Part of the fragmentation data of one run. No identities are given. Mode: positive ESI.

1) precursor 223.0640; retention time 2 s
strong (>30%): 200.9724 155.9748 177.9564 156.9827
medium (5-30%): 137.9643 174.9932 149.0235 153.9589 141.9586 159.9460 159.9692 182.9624 113.9636 132.9585 223.0640 114.9483 102.9481
weak (<5%): 119.0491 153.9801

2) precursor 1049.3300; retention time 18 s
strong (>30%): 365.1058
medium (5-30%): 203.0526 366.1093 185.0421

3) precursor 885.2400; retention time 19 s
strong (>30%): 381.0794 543.1321 85.0286
medium (5-30%): 127.0388 145.0494 241.0315 382.0837 97.0285 544.1365
weak (<5%): 69.0339 151.9841 276.9997 163.0598 281.0532

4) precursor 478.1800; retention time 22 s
strong (>30%): 136.0618
medium (5-30%): 287.0523 316.9871 85.0286 334.9957 206.0265 298.9770

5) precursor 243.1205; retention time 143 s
strong (>30%): 243.1203 197.0126
medium (5-30%): 215.0228 179.0015 105.0336
weak (<5%): 197.1147 220.0283 220.9067 130.0082

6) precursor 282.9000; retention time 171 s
strong (>30%): 147.0439 197.0122
medium (5-30%): 121.0648 89.0598 133.0861 179.0015 84.9601 125.1201 241.0089

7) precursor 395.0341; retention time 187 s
strong (>30%): 385.0492 367.0390
medium (5-30%): 355.0436 386.0524 368.0406 133.0648 349.0271 370.0242 361.0729

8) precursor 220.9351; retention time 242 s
strong (>30%): 90.9767
medium (5-30%): 119.0492 58.0657 178.1224

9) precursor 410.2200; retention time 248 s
strong (>30%): 369.1942 387.2071
medium (5-30%): 388.2104 370.1970 229.0749 80.9481 90.9768 351.1856 279.7579 407.2293 350.9555 107.0784 128.8599

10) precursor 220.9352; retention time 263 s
strong (>30%): 90.9767
medium (5-30%): 58.0657

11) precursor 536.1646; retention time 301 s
strong (>30%): 299.0609 167.0558 300.0632
medium (5-30%): 91.0572 281.0497 149.0447 415.0400 64.9778 503.1087 159.8822 379.7904 320.2803 184.1817 182.9786 73.0470 99.1385 53.9476 66.0400

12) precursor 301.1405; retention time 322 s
strong (>30%): 301.1406
medium (5-30%): 189.1120 80.9480 89.0598 90.9767 83.0860
weak (<5%): 164.9303 133.0860 125.0964 97.1012 233.7739 186.9126 62.9824 241.0772 95.0857 85.0650

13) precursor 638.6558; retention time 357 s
strong (>30%): 310.3095 309.3260
medium (5-30%): 311.3137 327.3366 593.5994

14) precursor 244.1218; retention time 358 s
strong (>30%): 244.1203
medium (5-30%): 178.9600 162.0662 216.1237 226.1808 180.9550 185.0833
weak (<5%): 138.0916 110.9333 136.9200 116.9531 60.0448 53.9156

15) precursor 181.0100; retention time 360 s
strong (>30%): 164.0822 116.9720 139.9880 140.0819 139.0979
medium (5-30%): 141.0660 136.0870 126.0662 82.0290 139.0865 140.9958 98.0603 122.0712 163.0864 98.9614 123.0551 121.0760 122.0602 163.0984 138.1022
weak (<5%): 111.9683 99.0552

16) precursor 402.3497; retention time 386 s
strong (>30%): 402.3494 177.0912 137.0598 138.0678
medium (5-30%): 136.0520 150.0678 163.0753 178.0943

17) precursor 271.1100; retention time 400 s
strong (>30%): 230.1410 231.1245
medium (5-30%): 149.0716 214.0976 162.9988 236.7925 57.0754 64.9779 79.1100

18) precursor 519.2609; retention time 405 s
strong (>30%): 519.2615
medium (5-30%): 363.1747 87.0439 307.1094 64.9778 59.0495 284.7479 101.0285 115.9658

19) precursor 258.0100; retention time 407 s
strong (>30%): 87.9771 104.0084
medium (5-30%): 147.0145 90.9766 190.0206
weak (<5%): 105.0036 148.0093

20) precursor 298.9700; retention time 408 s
strong (>30%): 162.9979 90.9767
medium (5-30%): 87.9770 89.0598 184.8885 283.1752 104.0083 230.9859 190.0198
weak (<5%): 133.0861

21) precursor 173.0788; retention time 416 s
strong (>30%): 130.0612 173.0787
medium (5-30%): 131.0812

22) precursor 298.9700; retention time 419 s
strong (>30%): 162.9979 90.9767
medium (5-30%): 184.8891 87.9771 104.0084 230.9845 190.0196 164.0014
weak (<5%): 89.0598

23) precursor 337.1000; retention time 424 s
strong (>30%): 90.9768 158.9643 337.1041
medium (5-30%): 226.9512 64.9778 132.9868 254.9830 296.1478

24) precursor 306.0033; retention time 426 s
strong (>30%): 170.0303 90.9768
medium (5-30%): 64.9779 171.0340
weak (<5%): 222.9762

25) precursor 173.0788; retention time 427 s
strong (>30%): 130.0612 173.0787
medium (5-30%): 131.0815 131.0656
weak (<5%): 113.0708 59.0609

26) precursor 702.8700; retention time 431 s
strong (>30%): 226.9518 90.9768 158.9642
medium (5-30%): 362.9278 162.9979 73.0288 409.8306 428.6953
weak (<5%): 130.9446 102.8623 227.2469 301.7169 64.9780

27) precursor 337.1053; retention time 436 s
strong (>30%): 90.9767 158.9644 337.1049 226.9521
medium (5-30%): 64.9778 132.9872
weak (<5%): 62.9820

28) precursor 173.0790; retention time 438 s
strong (>30%): 130.0612 173.0788
medium (5-30%): 59.0609 131.0813
weak (<5%): 131.0658

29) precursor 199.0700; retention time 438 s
strong (>30%): 90.9767
medium (5-30%): 182.0481 74.0967
weak (<5%): 158.1537

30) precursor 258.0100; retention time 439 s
strong (>30%): 87.9771 104.0083
medium (5-30%): 190.0202 147.0143 90.9766 80.9481 105.0036 120.9871

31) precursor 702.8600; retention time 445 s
strong (>30%): 226.9518 158.9642 90.9768
medium (5-30%): 362.9260

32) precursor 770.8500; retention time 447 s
strong (>30%): 226.9517 158.9644 90.9767
medium (5-30%): 362.9268 430.9110
weak (<5%): 64.9780 331.8554

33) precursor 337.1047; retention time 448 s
strong (>30%): 90.9767 158.9645 337.1049 226.9515
medium (5-30%): 64.9779
weak (<5%): 296.1498 184.8885 132.9875

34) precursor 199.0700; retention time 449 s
strong (>30%): 90.9768
medium (5-30%): 182.0481 74.0968
weak (<5%): 117.0214 158.1542

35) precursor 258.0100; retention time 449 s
strong (>30%): 87.9771 104.0084
medium (5-30%): 190.0201 147.0143 90.9768 105.0038 80.9481 120.9874
weak (<5%): 155.9644 148.0094

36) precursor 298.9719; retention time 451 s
strong (>30%): 162.9979 90.9767
medium (5-30%): 184.8889 230.9854 87.9771
weak (<5%): 190.0195 164.0020

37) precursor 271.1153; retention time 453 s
strong (>30%): 271.1150 135.0029 230.1405 162.9980
medium (5-30%): 231.1245 90.9767 124.0868 184.8885
weak (<5%): 148.0880 133.9825 64.9778 149.0712 189.1137 225.1106

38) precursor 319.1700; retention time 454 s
strong (>30%): 319.1666
medium (5-30%): 82.9451 184.8885 90.9766 80.9480
weak (<5%): 64.9778 207.8243 87.9771 105.9075 54.0792 102.0466 58.9814

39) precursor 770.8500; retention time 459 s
strong (>30%): 226.9516 158.9642 90.9768
medium (5-30%): 362.9265

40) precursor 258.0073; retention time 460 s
strong (>30%): 87.9771 104.0084 80.9481 90.9769
medium (5-30%): 190.0201 147.0139 105.0037 120.9876

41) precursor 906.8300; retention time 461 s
strong (>30%): 226.9518 158.9642 90.9767
medium (5-30%): 362.9267 430.9140

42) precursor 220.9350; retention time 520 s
strong (>30%): 90.9767
medium (5-30%): 119.0492 58.0656 178.1228 193.1586 137.0959
weak (<5%): 111.0804 109.1015 57.0704 196.9392 175.1486

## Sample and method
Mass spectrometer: Q Exactive
Run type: medium control
Treatment: prebiotic diet (GOS and PDX)
Material: food
Dataset: ONR RatStudy
Repository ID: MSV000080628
